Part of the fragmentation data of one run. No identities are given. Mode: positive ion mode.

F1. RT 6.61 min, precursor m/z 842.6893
m=165.160 i=24 | m=308.292 i=28 | m=316.181 i=25 | m=375.245 i=47 | m=380.752 i=27 | m=421.729 i=24 | m=422.232 i=44 | m=442.681 i=25 | m=450.177 i=31 | m=457.237 i=26 | m=457.761 i=28 | m=460.257 i=42 | m=462.263 i=37 | m=484.272 i=24 | m=488.297 i=100 | m=489.300 i=32 | m=492.235 i=25 | m=501.344 i=30 | m=502.284 i=25 | m=639.284 i=26 | m=648.747 i=28 | m=658.376 i=32 | m=704.386 i=50 | m=720.357 i=40 | m=723.416 i=36 | m=726.408 i=33 | m=824.440 i=32 | m=840.503 i=31.

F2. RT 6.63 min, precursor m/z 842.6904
m=109.020 i=19 | m=171.021 i=19 | m=203.100 i=21 | m=262.919 i=20 | m=277.118 i=23 | m=283.082 i=18 | m=360.910 i=18 | m=375.243 i=18 | m=389.290 i=20 | m=394.221 i=21 | m=421.730 i=100 | m=435.270 i=18 | m=462.250 i=19 | m=487.193 i=19 | m=487.496 i=21 | m=488.302 i=34 | m=519.336 i=23 | m=520.307 i=21 | m=530.349 i=21 | m=558.937 i=18 | m=575.317 i=21 | m=595.779 i=25 | m=610.241 i=22 | m=720.358 i=37 | m=723.397 i=45 | m=725.408 i=24 | m=798.466 i=31 | m=828.446 i=35.

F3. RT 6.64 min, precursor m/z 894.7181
m=132.102 i=2 | m=151.077 i=2 | m=205.073 i=2 | m=313.048 i=2 | m=398.729 i=2 | m=421.733 i=4 | m=422.235 i=4 | m=441.208 i=2 | m=460.258 i=16 | m=461.267 i=4 | m=462.260 i=5 | m=569.325 i=5 | m=570.326 i=2 | m=676.904 i=3 | m=677.362 i=2 | m=704.385 i=4 | m=707.434 i=5 | m=708.441 i=2 | m=782.468 i=3 | m=801.446 i=3 | m=804.444 i=6 | m=805.466 i=3 | m=806.456 i=2 | m=822.452 i=2 | m=826.493 i=100 | m=827.496 i=53 | m=828.496 i=14 | m=829.503 i=4.

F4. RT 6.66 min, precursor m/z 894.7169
m=239.159 i=4 | m=253.130 i=4 | m=310.101 i=3 | m=316.175 i=4 | m=325.207 i=4 | m=415.149 i=4 | m=419.181 i=4 | m=421.726 i=12 | m=422.234 i=8 | m=438.284 i=5 | m=452.239 i=3 | m=458.292 i=7 | m=460.256 i=10 | m=461.261 i=6 | m=462.255 i=7 | m=547.248 i=4 | m=564.346 i=4 | m=571.330 i=5 | m=650.370 i=4 | m=708.740 i=4 | m=733.817 i=4 | m=826.492 i=100 | m=827.495 i=70 | m=828.506 i=13 | m=829.502 i=5 | m=830.503 i=5 | m=847.018 i=4 | m=851.047 i=3.

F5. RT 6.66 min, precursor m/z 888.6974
m=139.068 i=9 | m=231.186 i=9 | m=281.220 i=9 | m=303.161 i=12 | m=361.175 i=11 | m=390.729 i=9 | m=405.252 i=9 | m=421.732 i=20 | m=422.232 i=10 | m=438.181 i=10 | m=449.239 i=10 | m=520.310 i=14 | m=563.310 i=100 | m=564.315 i=27 | m=567.302 i=16 | m=569.325 i=13 | m=581.324 i=12 | m=637.369 i=9 | m=642.366 i=13 | m=669.198 i=10 | m=676.319 i=16 | m=702.370 i=14 | m=791.795 i=9 | m=798.433 i=35 | m=799.432 i=16 | m=826.495 i=86 | m=827.497 i=13 | m=856.436 i=9.

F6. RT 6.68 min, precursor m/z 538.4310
m=161.058 i=27 | m=168.095 i=35 | m=179.071 i=34 | m=207.178 i=32 | m=211.129 i=32 | m=214.056 i=29 | m=235.102 i=30 | m=257.083 i=30 | m=257.246 i=31 | m=278.119 i=42 | m=278.215 i=28 | m=318.063 i=30 | m=323.215 i=29 | m=343.289 i=28 | m=346.277 i=34 | m=400.101 i=30 | m=400.282 i=36 | m=436.258 i=100 | m=437.264 i=60 | m=438.256 i=62 | m=471.217 i=28 | m=499.003 i=27 | m=502.308 i=27 | m=508.336 i=27 | m=520.357 i=27 | m=520.787 i=34 | m=533.332 i=30 | m=536.254 i=46.

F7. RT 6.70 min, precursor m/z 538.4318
m=117.073 i=13 | m=122.093 i=11 | m=140.107 i=14 | m=141.053 i=12 | m=165.091 i=12 | m=195.105 i=13 | m=230.023 i=13 | m=265.082 i=13 | m=286.143 i=12 | m=303.175 i=17 | m=304.104 i=11 | m=384.145 i=11 | m=400.283 i=30 | m=400.312 i=13 | m=423.252 i=12 | m=428.272 i=11 | m=436.062 i=13 | m=436.259 i=100 | m=437.221 i=12 | m=437.260 i=25 | m=438.253 i=38 | m=439.256 i=27 | m=464.256 i=21 | m=502.316 i=18 | m=503.322 i=11 | m=519.259 i=14 | m=536.242 i=18 | m=536.312 i=11.

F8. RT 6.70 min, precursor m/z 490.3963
m=165.009 i=16 | m=172.068 i=18 | m=185.119 i=16 | m=206.074 i=15 | m=213.129 i=17 | m=232.046 i=16 | m=251.083 i=16 | m=252.124 i=18 | m=275.157 i=14 | m=287.994 i=14 | m=288.917 i=14 | m=347.167 i=15 | m=352.216 i=15 | m=372.312 i=16 | m=412.272 i=16 | m=420.269 i=18 | m=436.286 i=16 | m=437.288 i=19 | m=443.292 i=15 | m=454.265 i=19 | m=463.286 i=18 | m=474.163 i=16 | m=480.955 i=15 | m=486.960 i=14 | m=487.549 i=14 | m=488.251 i=44 | m=488.295 i=100 | m=488.811 i=14.

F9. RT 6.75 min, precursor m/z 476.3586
m=131.098 i=5 | m=133.032 i=5 | m=134.058 i=5 | m=162.093 i=7 | m=164.034 i=5 | m=175.075 i=5 | m=183.022 i=5 | m=192.068 i=6 | m=200.053 i=5 | m=205.164 i=5 | m=209.082 i=5 | m=224.066 i=5 | m=227.108 i=5 | m=230.117 i=4 | m=238.105 i=5 | m=243.126 i=6 | m=253.124 i=5 | m=344.134 i=5 | m=351.205 i=6 | m=388.930 i=5 | m=437.755 i=5 | m=438.237 i=6 | m=443.263 i=6 | m=452.244 i=5 | m=457.332 i=6 | m=473.349 i=5 | m=474.237 i=100 | m=474.361 i=5.

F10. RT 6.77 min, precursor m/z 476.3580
m=163.986 i=5 | m=178.092 i=3 | m=180.076 i=3 | m=182.070 i=4 | m=206.226 i=3 | m=224.206 i=3 | m=281.044 i=3 | m=328.878 i=3 | m=344.149 i=3 | m=350.181 i=3 | m=354.172 i=4 | m=357.302 i=3 | m=384.680 i=3 | m=417.196 i=3 | m=418.734 i=4 | m=419.718 i=4 | m=420.221 i=3 | m=422.345 i=4 | m=424.170 i=4 | m=428.748 i=3 | m=434.745 i=4 | m=438.263 i=3 | m=440.228 i=5 | m=448.280 i=3 | m=473.345 i=8 | m=473.662 i=3 | m=474.238 i=100 | m=474.345 i=10.

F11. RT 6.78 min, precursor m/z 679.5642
m=441.239 i=2 | m=442.234 i=4 | m=457.251 i=72 | m=457.752 i=67 | m=458.251 i=100 | m=458.752 i=50 | m=459.250 i=29 | m=459.749 i=17 | m=460.249 i=6 | m=675.885 i=2 | m=676.385 i=5 | m=676.886 i=6 | m=677.387 i=5 | m=677.886 i=4.

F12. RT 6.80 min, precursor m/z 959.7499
m=342.153 i=3 | m=360.161 i=2 | m=438.277 i=2 | m=458.255 i=2 | m=460.259 i=39 | m=461.260 i=5 | m=462.257 i=2 | m=476.225 i=24 | m=477.225 i=7 | m=478.221 i=9 | m=479.220 i=2 | m=494.237 i=4 | m=495.240 i=2 | m=522.230 i=100 | m=523.233 i=23 | m=524.229 i=31 | m=525.231 i=8 | m=526.229 i=3.

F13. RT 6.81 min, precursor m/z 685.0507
m=167.115 i=10 | m=183.054 i=13 | m=184.066 i=10 | m=406.251 i=26 | m=432.220 i=12 | m=435.212 i=11 | m=450.222 i=25 | m=457.250 i=100 | m=457.751 i=42 | m=458.249 i=78 | m=458.751 i=46 | m=459.247 i=31 | m=460.166 i=11 | m=460.247 i=33 | m=462.740 i=10 | m=464.246 i=16 | m=465.235 i=88 | m=465.738 i=63 | m=466.238 i=72 | m=466.734 i=56 | m=467.234 i=61 | m=467.737 i=34 | m=468.227 i=25 | m=468.733 i=17 | m=492.201 i=14 | m=657.378 i=9 | m=682.556 i=10 | m=683.428 i=20.

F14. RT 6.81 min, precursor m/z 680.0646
m=182.072 i=2 | m=442.234 i=3 | m=442.739 i=2 | m=457.252 i=52 | m=457.753 i=53 | m=458.251 i=100 | m=458.752 i=55 | m=459.250 i=36 | m=459.751 i=14 | m=460.248 i=12 | m=465.238 i=4 | m=466.235 i=2 | m=676.391 i=2 | m=676.886 i=6 | m=677.388 i=7 | m=677.883 i=8 | m=678.385 i=3.

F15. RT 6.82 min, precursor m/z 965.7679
m=460.259 i=100 | m=460.350 i=2 | m=461.264 i=30 | m=462.258 i=26 | m=463.258 i=8 | m=476.229 i=3 | m=477.230 i=3 | m=478.218 i=5 | m=522.229 i=10 | m=523.234 i=4 | m=524.229 i=16 | m=525.232 i=5 | m=528.252 i=3 | m=530.238 i=2 | m=676.890 i=2.

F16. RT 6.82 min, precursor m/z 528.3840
m=62.995 i=4 | m=147.055 i=3 | m=178.049 i=3 | m=182.081 i=3 | m=206.082 i=5 | m=208.180 i=3 | m=221.104 i=3 | m=227.081 i=4 | m=232.210 i=3 | m=233.054 i=3 | m=262.127 i=3 | m=271.132 i=3 | m=294.197 i=3 | m=314.137 i=3 | m=331.061 i=3 | m=345.148 i=3 | m=366.671 i=3 | m=373.250 i=4 | m=389.193 i=4 | m=416.238 i=3 | m=460.260 i=100 | m=461.261 i=28 | m=462.256 i=25 | m=463.265 i=6 | m=464.273 i=3 | m=497.229 i=3 | m=525.229 i=4 | m=526.222 i=3.

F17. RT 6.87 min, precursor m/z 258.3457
m=133.100 i=5 | m=141.025 i=5 | m=171.071 i=4 | m=183.060 i=6 | m=189.161 i=5 | m=202.056 i=4 | m=203.032 i=6 | m=207.173 i=4 | m=209.002 i=17 | m=210.996 i=8 | m=221.047 i=5 | m=223.103 i=24 | m=224.102 i=10 | m=229.013 i=4 | m=232.109 i=37 | m=233.107 i=14 | m=239.117 i=33 | m=240.115 i=16 | m=241.253 i=4 | m=242.116 i=8 | m=243.145 i=4 | m=245.021 i=10 | m=245.125 i=4 | m=245.961 i=4 | m=248.072 i=5 | m=248.122 i=100 | m=248.203 i=4 | m=249.119 i=38.

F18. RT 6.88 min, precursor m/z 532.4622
m=96.134 i=58 | m=147.117 i=45 | m=147.985 i=44 | m=159.052 i=46 | m=175.107 i=46 | m=205.070 i=44 | m=218.116 i=70 | m=224.113 i=45 | m=244.133 i=48 | m=250.142 i=49 | m=275.105 i=51 | m=276.113 i=55 | m=322.243 i=53 | m=336.298 i=48 | m=387.248 i=47 | m=398.762 i=49 | m=401.197 i=52 | m=416.870 i=52 | m=457.173 i=47 | m=457.280 i=61 | m=461.259 i=79 | m=462.255 i=100 | m=464.302 i=45 | m=485.241 i=44 | m=490.246 i=51 | m=491.269 i=55 | m=500.253 i=49 | m=505.957 i=50.

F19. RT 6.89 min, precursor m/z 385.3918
m=117.062 i=21 | m=143.148 i=22 | m=146.043 i=23 | m=153.095 i=21 | m=163.100 i=21 | m=163.146 i=47 | m=169.101 i=30 | m=180.177 i=26 | m=185.060 i=28 | m=189.173 i=28 | m=191.071 i=20 | m=193.192 i=21 | m=205.156 i=47 | m=223.164 i=31 | m=237.117 i=26 | m=275.108 i=24 | m=282.186 i=20 | m=303.268 i=24 | m=308.195 i=22 | m=308.230 i=22 | m=346.704 i=30 | m=356.178 i=22 | m=356.257 i=100 | m=357.281 i=21 | m=369.243 i=23 | m=372.205 i=20 | m=374.254 i=21 | m=383.222 i=29.

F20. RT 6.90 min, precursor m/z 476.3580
m=105.074 i=10 | m=129.010 i=8 | m=135.080 i=13 | m=147.083 i=9 | m=164.075 i=8 | m=165.068 i=8 | m=188.071 i=8 | m=207.172 i=9 | m=218.158 i=8 | m=243.803 i=8 | m=251.175 i=9 | m=264.160 i=8 | m=284.296 i=8 | m=319.158 i=8 | m=322.233 i=9 | m=382.202 i=9 | m=391.229 i=10 | m=418.766 i=9 | m=421.715 i=8 | m=430.703 i=8 | m=437.734 i=9 | m=446.293 i=9 | m=448.178 i=8 | m=448.246 i=8 | m=459.155 i=9 | m=473.344 i=8 | m=474.237 i=100 | m=474.316 i=92.

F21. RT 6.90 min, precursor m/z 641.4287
m=193.139 i=15 | m=228.126 i=15 | m=239.165 i=16 | m=294.166 i=18 | m=315.161 i=17 | m=333.215 i=15 | m=336.674 i=18 | m=371.706 i=16 | m=404.164 i=16 | m=421.730 i=88 | m=422.238 i=44 | m=422.730 i=18 | m=428.760 i=16 | m=458.253 i=17 | m=483.253 i=15 | m=518.190 i=19 | m=555.345 i=17 | m=563.228 i=100 | m=564.232 i=24 | m=565.225 i=26 | m=591.218 i=21 | m=616.738 i=16 | m=623.248 i=48 | m=624.245 i=16 | m=632.832 i=18 | m=633.398 i=17 | m=639.361 i=22 | m=639.402 i=49.

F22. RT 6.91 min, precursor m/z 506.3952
m=146.074 i=14 | m=167.014 i=11 | m=189.940 i=12 | m=195.108 i=12 | m=195.138 i=12 | m=212.131 i=15 | m=224.201 i=12 | m=227.012 i=12 | m=250.182 i=13 | m=261.098 i=12 | m=278.226 i=12 | m=290.085 i=11 | m=331.213 i=12 | m=341.191 i=12 | m=369.148 i=11 | m=389.279 i=13 | m=394.245 i=11 | m=418.292 i=16 | m=420.251 i=12 | m=425.294 i=12 | m=446.291 i=13 | m=448.307 i=14 | m=473.310 i=11 | m=476.258 i=11 | m=487.233 i=13 | m=491.357 i=11 | m=504.203 i=16 | m=504.291 i=100.

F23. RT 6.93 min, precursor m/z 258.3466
m=97.098 i=18 | m=103.073 i=16 | m=116.968 i=18 | m=118.921 i=17 | m=119.083 i=30 | m=128.065 i=18 | m=160.120 i=16 | m=177.097 i=22 | m=179.001 i=17 | m=182.049 i=18 | m=189.164 i=45 | m=191.079 i=23 | m=206.157 i=19 | m=207.170 i=18 | m=209.002 i=32 | m=209.995 i=16 | m=211.004 i=29 | m=218.119 i=21 | m=220.060 i=16 | m=224.104 i=21 | m=224.200 i=18 | m=227.013 i=16 | m=227.114 i=18 | m=232.110 i=20 | m=239.118 i=55 | m=247.743 i=21 | m=248.122 i=100 | m=249.123 i=35.

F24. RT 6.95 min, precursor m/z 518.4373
m=123.117 i=45 | m=133.099 i=42 | m=137.104 i=45 | m=183.111 i=39 | m=185.129 i=60 | m=213.185 i=64 | m=214.188 i=37 | m=226.069 i=37 | m=319.271 i=38 | m=321.140 i=37 | m=328.124 i=38 | m=328.268 i=41 | m=342.153 i=55 | m=360.162 i=44 | m=372.658 i=37 | m=414.708 i=37 | m=429.312 i=100 | m=430.311 i=73 | m=439.188 i=39 | m=460.253 i=48 | m=476.333 i=43 | m=478.262 i=39 | m=484.278 i=56 | m=494.228 i=37 | m=501.287 i=40 | m=515.298 i=37 | m=516.296 i=42 | m=516.357 i=49.

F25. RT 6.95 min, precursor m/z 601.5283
m=143.069 i=66 | m=189.090 i=60 | m=195.108 i=62 | m=217.194 i=57 | m=225.142 i=62 | m=252.042 i=57 | m=253.152 i=62 | m=261.143 i=66 | m=288.069 i=72 | m=300.216 i=70 | m=301.167 i=90 | m=395.150 i=76 | m=422.244 i=68 | m=427.175 i=66 | m=439.329 i=76 | m=452.658 i=67 | m=460.256 i=85 | m=467.265 i=71 | m=471.762 i=68 | m=476.228 i=60 | m=557.273 i=59 | m=564.715 i=57 | m=581.716 i=59 | m=583.301 i=60 | m=587.716 i=57 | m=588.333 i=59 | m=598.353 i=100 | m=599.280 i=74.

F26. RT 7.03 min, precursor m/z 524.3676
m=121.066 i=20 | m=148.077 i=19 | m=171.135 i=18 | m=192.067 i=18 | m=199.183 i=23 | m=206.081 i=19 | m=232.110 i=17 | m=256.118 i=20 | m=262.149 i=24 | m=270.317 i=20 | m=274.146 i=19 | m=300.192 i=20 | m=342.146 i=28 | m=344.141 i=44 | m=345.160 i=19 | m=398.225 i=19 | m=426.227 i=23 | m=438.175 i=25 | m=440.268 i=18 | m=460.256 i=100 | m=477.243 i=30 | m=482.247 i=22 | m=496.227 i=22 | m=502.726 i=20 | m=521.343 i=19 | m=522.228 i=79 | m=522.339 i=33 | m=522.601 i=41.

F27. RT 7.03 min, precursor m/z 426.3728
m=154.046 i=36 | m=169.041 i=36 | m=184.095 i=45 | m=202.035 i=36 | m=205.007 i=32 | m=220.928 i=56 | m=236.153 i=31 | m=246.285 i=40 | m=259.014 i=34 | m=260.197 i=30 | m=278.122 i=31 | m=278.146 i=38 | m=278.208 i=100 | m=288.922 i=32 | m=294.278 i=34 | m=322.958 i=42 | m=326.198 i=44 | m=332.688 i=33 | m=339.678 i=32 | m=348.285 i=37 | m=353.187 i=36 | m=358.140 i=33 | m=359.690 i=32 | m=367.246 i=52 | m=393.163 i=36 | m=408.262 i=36 | m=413.229 i=41 | m=424.281 i=64.

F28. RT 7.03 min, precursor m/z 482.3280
m=137.067 i=11 | m=144.080 i=12 | m=145.064 i=28 | m=147.073 i=17 | m=161.081 i=13 | m=163.110 i=12 | m=166.087 i=19 | m=179.142 i=11 | m=197.084 i=12 | m=210.121 i=12 | m=212.084 i=17 | m=221.085 i=12 | m=244.119 i=17 | m=291.214 i=11 | m=314.144 i=12 | m=345.286 i=11 | m=350.267 i=28 | m=359.184 i=11 | m=432.227 i=13 | m=434.227 i=13 | m=440.268 i=16 | m=448.256 i=16 | m=448.367 i=11 | m=450.240 i=22 | m=451.242 i=18 | m=464.289 i=13 | m=480.203 i=100 | m=480.547 i=11.

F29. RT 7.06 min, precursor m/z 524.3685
m=146.067 i=33 | m=148.038 i=23 | m=150.057 i=23 | m=164.066 i=23 | m=189.159 i=34 | m=192.101 i=23 | m=205.047 i=24 | m=253.181 i=22 | m=266.097 i=24 | m=294.171 i=24 | m=342.148 i=35 | m=344.139 i=29 | m=360.160 i=29 | m=361.155 i=35 | m=395.197 i=23 | m=437.105 i=23 | m=444.013 i=24 | m=452.798 i=24 | m=460.254 i=100 | m=476.380 i=28 | m=477.236 i=24 | m=482.195 i=29 | m=500.222 i=27 | m=521.286 i=31 | m=521.341 i=29 | m=522.231 i=68 | m=522.352 i=26 | m=522.597 i=29.

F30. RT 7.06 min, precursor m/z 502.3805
m=109.102 i=8 | m=119.048 i=10 | m=137.015 i=8 | m=146.060 i=53 | m=147.042 i=25 | m=147.070 i=9 | m=155.025 i=25 | m=157.022 i=11 | m=165.009 i=65 | m=166.011 i=18 | m=167.008 i=21 | m=182.035 i=9 | m=183.022 i=8 | m=218.997 i=9 | m=236.027 i=11 | m=265.233 i=7 | m=334.082 i=7 | m=380.264 i=11 | m=416.234 i=10 | m=452.211 i=32 | m=453.212 i=11 | m=454.208 i=11 | m=455.210 i=8 | m=470.221 i=100 | m=471.224 i=40 | m=472.218 i=90 | m=473.221 i=27 | m=474.214 i=18.

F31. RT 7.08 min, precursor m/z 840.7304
m=109.062 i=25 | m=154.081 i=25 | m=195.112 i=27 | m=283.143 i=28 | m=297.221 i=25 | m=326.310 i=32 | m=330.211 i=27 | m=344.200 i=23 | m=369.251 i=27 | m=399.267 i=25 | m=460.258 i=100 | m=461.258 i=40 | m=462.257 i=30 | m=475.321 i=28 | m=495.162 i=26 | m=538.206 i=37 | m=538.289 i=29 | m=548.297 i=25 | m=564.318 i=25 | m=655.195 i=29 | m=655.598 i=25 | m=696.274 i=24 | m=718.405 i=47 | m=719.402 i=24 | m=721.452 i=42 | m=778.510 i=35 | m=796.487 i=30 | m=821.454 i=25.

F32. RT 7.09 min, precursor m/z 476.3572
m=109.062 i=35 | m=132.059 i=41 | m=135.002 i=32 | m=143.143 i=40 | m=164.073 i=65 | m=191.096 i=39 | m=195.044 i=35 | m=195.141 i=32 | m=207.064 i=32 | m=215.089 i=32 | m=219.070 i=38 | m=238.206 i=44 | m=240.093 i=34 | m=328.218 i=35 | m=328.683 i=37 | m=333.142 i=49 | m=363.008 i=38 | m=368.231 i=36 | m=400.198 i=38 | m=411.255 i=33 | m=412.238 i=44 | m=416.283 i=47 | m=431.736 i=33 | m=436.171 i=35 | m=447.359 i=33 | m=473.348 i=35 | m=474.239 i=100 | m=474.359 i=67.

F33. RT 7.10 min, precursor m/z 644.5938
m=147.117 i=7 | m=162.052 i=8 | m=174.131 i=9 | m=185.120 i=9 | m=232.168 i=8 | m=240.901 i=10 | m=255.211 i=8 | m=323.173 i=8 | m=390.100 i=8 | m=419.287 i=100 | m=420.292 i=11 | m=431.321 i=19 | m=432.332 i=8 | m=434.199 i=9 | m=456.081 i=7 | m=456.277 i=7 | m=467.338 i=7 | m=475.312 i=28 | m=477.315 i=12 | m=490.348 i=7 | m=564.273 i=7 | m=595.309 i=7 | m=599.355 i=9 | m=638.274 i=10 | m=641.300 i=13 | m=641.393 i=14 | m=641.768 i=9 | m=642.303 i=10.

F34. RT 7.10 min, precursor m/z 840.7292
m=148.074 i=53 | m=178.092 i=49 | m=181.027 i=50 | m=226.953 i=47 | m=253.118 i=49 | m=286.100 i=47 | m=288.244 i=47 | m=337.950 i=54 | m=355.184 i=54 | m=392.162 i=52 | m=399.135 i=57 | m=452.303 i=52 | m=460.257 i=100 | m=465.259 i=68 | m=481.283 i=53 | m=532.239 i=57 | m=563.198 i=48 | m=579.343 i=47 | m=581.150 i=52 | m=603.175 i=49 | m=632.306 i=64 | m=721.455 i=47 | m=722.465 i=65 | m=780.565 i=48 | m=797.499 i=52 | m=831.007 i=47 | m=838.360 i=78 | m=838.502 i=53.

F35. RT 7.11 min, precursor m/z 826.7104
m=127.087 i=27 | m=262.133 i=24 | m=290.156 i=26 | m=326.177 i=26 | m=346.089 i=24 | m=356.708 i=26 | m=385.179 i=29 | m=437.214 i=34 | m=460.258 i=100 | m=462.261 i=25 | m=463.256 i=46 | m=466.263 i=27 | m=476.228 i=26 | m=491.229 i=26 | m=501.393 i=25 | m=525.216 i=24 | m=556.879 i=30 | m=590.754 i=25 | m=594.440 i=30 | m=704.378 i=30 | m=707.427 i=39 | m=708.445 i=32 | m=710.460 i=38 | m=764.495 i=26 | m=766.493 i=32 | m=808.469 i=25 | m=817.842 i=27 | m=824.512 i=32.

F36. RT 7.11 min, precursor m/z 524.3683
m=135.041 i=21 | m=147.050 i=28 | m=161.107 i=28 | m=178.087 i=22 | m=234.088 i=24 | m=242.111 i=23 | m=262.178 i=23 | m=267.108 i=23 | m=287.232 i=27 | m=323.194 i=27 | m=342.149 i=31 | m=342.331 i=23 | m=344.145 i=25 | m=360.162 i=28 | m=361.158 i=23 | m=362.163 i=51 | m=405.673 i=24 | m=421.314 i=22 | m=453.243 i=21 | m=460.255 i=81 | m=476.224 i=31 | m=481.285 i=31 | m=490.202 i=23 | m=521.339 i=30 | m=522.230 i=100 | m=522.349 i=33 | m=522.597 i=45 | m=524.369 i=22.

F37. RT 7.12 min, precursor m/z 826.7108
m=131.082 i=23 | m=195.149 i=20 | m=244.092 i=21 | m=245.131 i=26 | m=307.189 i=24 | m=397.070 i=22 | m=398.197 i=23 | m=422.413 i=20 | m=458.344 i=21 | m=460.258 i=78 | m=461.256 i=25 | m=462.252 i=50 | m=472.245 i=24 | m=531.206 i=23 | m=538.130 i=24 | m=593.407 i=21 | m=672.331 i=22 | m=691.398 i=22 | m=707.428 i=48 | m=708.445 i=30 | m=709.446 i=31 | m=751.984 i=24 | m=783.541 i=20 | m=794.299 i=21 | m=807.527 i=20 | m=818.322 i=22 | m=824.423 i=32 | m=824.513 i=100.

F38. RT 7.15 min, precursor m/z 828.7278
m=138.056 i=22 | m=142.076 i=22 | m=213.132 i=21 | m=216.137 i=21 | m=276.962 i=20 | m=288.166 i=25 | m=297.070 i=18 | m=321.226 i=18 | m=326.691 i=29 | m=357.189 i=22 | m=438.258 i=30 | m=443.180 i=20 | m=445.352 i=21 | m=446.301 i=20 | m=449.700 i=18 | m=460.257 i=40 | m=464.658 i=20 | m=466.525 i=26 | m=471.027 i=21 | m=505.232 i=18 | m=516.267 i=20 | m=541.286 i=21 | m=560.867 i=19 | m=609.112 i=19 | m=709.454 i=20 | m=710.453 i=20 | m=757.204 i=25 | m=826.497 i=100.

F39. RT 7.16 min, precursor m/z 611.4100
m=123.121 i=34 | m=143.069 i=36 | m=146.057 i=44 | m=183.078 i=29 | m=191.181 i=30 | m=199.116 i=31 | m=227.204 i=30 | m=235.130 i=30 | m=247.157 i=41 | m=248.033 i=33 | m=321.197 i=30 | m=348.191 i=28 | m=381.731 i=34 | m=413.732 i=30 | m=448.654 i=36 | m=454.362 i=29 | m=466.199 i=28 | m=495.208 i=31 | m=507.239 i=63 | m=520.206 i=37 | m=535.223 i=46 | m=539.271 i=35 | m=565.248 i=45 | m=567.260 i=100 | m=568.264 i=40 | m=585.340 i=41 | m=609.384 i=43 | m=609.418 i=40.

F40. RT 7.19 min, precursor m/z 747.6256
m=95.960 i=9 | m=190.132 i=9 | m=199.088 i=8 | m=206.158 i=10 | m=247.173 i=9 | m=262.149 i=9 | m=289.176 i=100 | m=290.183 i=14 | m=305.118 i=8 | m=321.199 i=8 | m=321.983 i=8 | m=329.210 i=24 | m=336.689 i=8 | m=337.160 i=8 | m=352.288 i=10 | m=356.156 i=8 | m=373.247 i=8 | m=399.211 i=9 | m=405.224 i=16 | m=408.287 i=8 | m=438.259 i=28 | m=473.293 i=8 | m=503.331 i=8 | m=525.299 i=10 | m=703.834 i=9 | m=709.371 i=8 | m=729.453 i=8 | m=744.451 i=15.

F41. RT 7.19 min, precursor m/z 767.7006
m=146.059 i=14 | m=158.060 i=20 | m=160.075 i=77 | m=161.078 i=17 | m=226.087 i=16 | m=228.101 i=25 | m=237.182 i=16 | m=254.119 i=21 | m=291.112 i=18 | m=340.231 i=23 | m=352.279 i=26 | m=364.224 i=16 | m=396.253 i=100 | m=397.260 i=17 | m=406.285 i=25 | m=407.292 i=16 | m=438.261 i=31 | m=449.266 i=16 | m=495.257 i=17 | m=496.270 i=31 | m=497.280 i=49 | m=529.306 i=65 | m=530.304 i=21 | m=531.313 i=16 | m=703.446 i=41 | m=735.474 i=50 | m=736.475 i=39 | m=737.478 i=17.

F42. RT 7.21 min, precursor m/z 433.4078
m=145.062 i=35 | m=145.118 i=19 | m=146.059 i=100 | m=147.065 i=37 | m=149.020 i=25 | m=171.008 i=25 | m=173.138 i=19 | m=177.103 i=27 | m=182.070 i=40 | m=186.913 i=22 | m=200.005 i=19 | m=224.206 i=20 | m=242.111 i=31 | m=274.165 i=21 | m=287.185 i=25 | m=320.688 i=23 | m=352.235 i=50 | m=353.264 i=24 | m=382.182 i=24 | m=384.261 i=32 | m=385.262 i=21 | m=397.305 i=26 | m=401.257 i=20 | m=402.268 i=23 | m=404.231 i=91 | m=406.247 i=53 | m=409.167 i=19 | m=409.250 i=22.

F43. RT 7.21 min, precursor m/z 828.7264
m=105.070 i=23 | m=184.068 i=24 | m=219.081 i=19 | m=222.146 i=20 | m=243.148 i=21 | m=359.370 i=24 | m=391.130 i=22 | m=411.650 i=25 | m=415.734 i=19 | m=423.687 i=23 | m=438.260 i=41 | m=451.225 i=21 | m=459.133 i=20 | m=460.255 i=77 | m=461.270 i=24 | m=503.336 i=20 | m=620.420 i=21 | m=688.426 i=21 | m=704.895 i=20 | m=708.031 i=22 | m=736.461 i=19 | m=766.506 i=42 | m=785.497 i=22 | m=810.490 i=24 | m=815.871 i=23 | m=825.382 i=21 | m=826.496 i=100 | m=827.226 i=19.

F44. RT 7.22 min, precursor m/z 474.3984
m=145.062 i=38 | m=158.960 i=40 | m=162.088 i=38 | m=176.069 i=47 | m=181.057 i=46 | m=200.051 i=42 | m=218.028 i=40 | m=219.017 i=45 | m=240.120 i=38 | m=258.115 i=37 | m=268.146 i=42 | m=319.222 i=38 | m=340.273 i=48 | m=369.110 i=42 | m=380.741 i=48 | m=399.251 i=42 | m=404.230 i=39 | m=407.279 i=48 | m=428.257 i=42 | m=438.234 i=41 | m=440.165 i=68 | m=441.163 i=45 | m=441.211 i=40 | m=442.217 i=100 | m=443.206 i=84 | m=444.183 i=44 | m=471.256 i=59 | m=471.289 i=38.

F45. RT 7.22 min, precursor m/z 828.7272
m=134.168 i=30 | m=209.111 i=31 | m=304.201 i=38 | m=354.329 i=33 | m=366.888 i=29 | m=386.248 i=32 | m=395.360 i=29 | m=400.213 i=28 | m=406.299 i=28 | m=424.236 i=31 | m=438.281 i=30 | m=460.262 i=93 | m=462.253 i=35 | m=472.199 i=29 | m=534.307 i=27 | m=611.447 i=31 | m=616.264 i=32 | m=626.267 i=33 | m=709.449 i=35 | m=715.404 i=27 | m=752.924 i=30 | m=754.350 i=32 | m=766.518 i=45 | m=782.464 i=30 | m=786.388 i=27 | m=824.535 i=48 | m=825.527 i=29 | m=826.486 i=100.

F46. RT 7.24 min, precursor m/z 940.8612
m=155.068 i=3 | m=162.050 i=3 | m=207.190 i=3 | m=226.948 i=4 | m=264.930 i=4 | m=309.030 i=3 | m=321.205 i=3 | m=348.224 i=3 | m=429.102 i=3 | m=441.711 i=4 | m=460.258 i=100 | m=461.263 i=26 | m=462.256 i=31 | m=463.262 i=13 | m=472.242 i=3 | m=483.236 i=3 | m=485.180 i=3 | m=503.266 i=3 | m=503.345 i=59 | m=504.253 i=3 | m=504.351 i=21 | m=505.356 i=6 | m=506.360 i=5 | m=526.238 i=3 | m=660.789 i=3 | m=797.353 i=4 | m=843.750 i=3 | m=903.409 i=3.

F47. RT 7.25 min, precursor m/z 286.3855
m=100.075 i=12 | m=105.068 i=11 | m=109.098 i=22 | m=113.132 i=12 | m=125.135 i=12 | m=144.101 i=13 | m=146.060 i=12 | m=164.090 i=11 | m=167.101 i=13 | m=175.154 i=11 | m=177.164 i=11 | m=200.159 i=11 | m=207.210 i=11 | m=235.121 i=13 | m=237.217 i=19 | m=239.128 i=14 | m=247.106 i=14 | m=248.106 i=14 | m=252.124 i=11 | m=256.117 i=13 | m=257.129 i=12 | m=267.121 i=12 | m=268.301 i=18 | m=273.174 i=15 | m=277.078 i=12 | m=283.159 i=14 | m=284.296 i=30 | m=284.330 i=100.

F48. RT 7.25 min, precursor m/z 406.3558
m=105.978 i=38 | m=127.056 i=31 | m=145.118 i=33 | m=146.093 i=31 | m=182.073 i=31 | m=183.056 i=100 | m=207.173 i=32 | m=209.116 i=33 | m=241.040 i=35 | m=255.202 i=31 | m=268.961 i=32 | m=273.243 i=36 | m=278.166 i=41 | m=278.202 i=35 | m=292.125 i=31 | m=316.256 i=39 | m=321.247 i=31 | m=355.405 i=37 | m=363.731 i=38 | m=368.166 i=32 | m=377.208 i=36 | m=379.142 i=32 | m=390.233 i=35 | m=391.098 i=33 | m=403.232 i=31 | m=404.167 i=40 | m=404.283 i=31 | m=404.322 i=37.

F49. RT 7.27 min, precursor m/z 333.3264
m=95.086 i=28 | m=121.105 i=28 | m=133.110 i=24 | m=135.122 i=28 | m=149.095 i=25 | m=168.039 i=25 | m=169.098 i=27 | m=178.084 i=29 | m=189.161 i=37 | m=198.185 i=25 | m=223.203 i=24 | m=245.194 i=28 | m=248.128 i=26 | m=251.086 i=25 | m=255.965 i=27 | m=258.287 i=27 | m=260.113 i=30 | m=267.195 i=25 | m=273.124 i=29 | m=283.996 i=25 | m=299.131 i=29 | m=301.293 i=80 | m=302.216 i=25 | m=307.095 i=33 | m=312.305 i=24 | m=319.297 i=100 | m=330.680 i=26 | m=331.209 i=45.

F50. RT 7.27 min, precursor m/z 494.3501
m=133.062 i=36 | m=137.055 i=30 | m=145.066 i=36 | m=146.067 i=33 | m=153.052 i=34 | m=164.098 i=34 | m=165.068 i=30 | m=191.051 i=32 | m=210.113 i=31 | m=213.030 i=32 | m=222.116 i=45 | m=240.110 i=35 | m=242.289 i=40 | m=281.043 i=35 | m=318.209 i=34 | m=327.176 i=30 | m=351.204 i=32 | m=357.745 i=39 | m=369.136 i=30 | m=376.697 i=36 | m=421.726 i=33 | m=424.231 i=34 | m=458.244 i=100 | m=459.248 i=41 | m=464.250 i=44 | m=470.548 i=38 | m=492.237 i=38 | m=492.274 i=47.

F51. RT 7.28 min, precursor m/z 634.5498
m=80.873 i=68 | m=117.088 i=73 | m=131.027 i=65 | m=139.120 i=63 | m=158.964 i=95 | m=163.037 i=63 | m=197.097 i=57 | m=211.115 i=57 | m=325.168 i=76 | m=362.165 i=61 | m=380.115 i=66 | m=428.734 i=62 | m=430.912 i=78 | m=438.275 i=59 | m=449.092 i=66 | m=473.227 i=58 | m=480.204 i=65 | m=515.629 i=78 | m=540.209 i=57 | m=563.245 i=59 | m=604.371 i=95 | m=605.396 i=78 | m=606.383 i=100 | m=612.898 i=62 | m=619.458 i=63 | m=631.389 i=65 | m=632.360 i=82 | m=632.434 i=66.

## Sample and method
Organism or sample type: Cyanobacteria
MS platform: maXis
Preparation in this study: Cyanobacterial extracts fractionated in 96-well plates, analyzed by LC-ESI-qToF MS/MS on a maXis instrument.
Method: LC-ESI-qToF MS/MS, maXis
Dataset: Cyanobacteria
Accession: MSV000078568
